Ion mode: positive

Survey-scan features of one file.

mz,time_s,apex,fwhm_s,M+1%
159.965,391,1.8e1,2,-
137.989,391,5.1e0,5,-
111.522,391,8.1e0,4,-
140.996,391,4.1e0,4,-
171.999,392,1.4e1,3,-
157.035,393,7.1e0,5,-
149.950,394,5.1e0,6,-
186.956,394,4.4e1,10,-
241.873,394,1.0e1,5,-
143.966,395,7.1e0,4,-
184.979,396,1.1e1,4,-
171.989,397,1.6e1,9,-
139.027,397,9.1e0,3,-
112.965,397,1.7e1,4,-
100.515,398,1.3e1,10,-
130.009,398,1.1e1,4,-
769.276,398,9.1e0,3,-
143.951,398,5.1e0,3,-
112.021,398,3.0e1,35,-
114.973,398,1.5e1,5,-
550.264,398,6.1e0,5,-
111.988,399,2.8e1,10,-
531.256,399,6.1e0,3,-
115.973,400,2.2e1,5,-
169.976,401,1.4e1,6,-
112.959,401,1.2e1,8,-
159.960,401,8.4e0,5,-
169.981,402,1.2e1,6,-
110.524,403,5.1e0,4,-
141.961,404,4.3e1,6,-
143.962,404,1.2e1,4,-
113.020,404,6.1e0,4,-
111.525,405,8.1e0,4,-
111.987,406,2.3e1,6,-
158.008,406,1.3e1,4,-
142.967,407,5.7e0,8,-
186.957,408,4.1e1,3,-
275.874,408,7.1e0,5,-
112.964,408,1.9e1,5,-
100.511,408,1.3e1,14,-
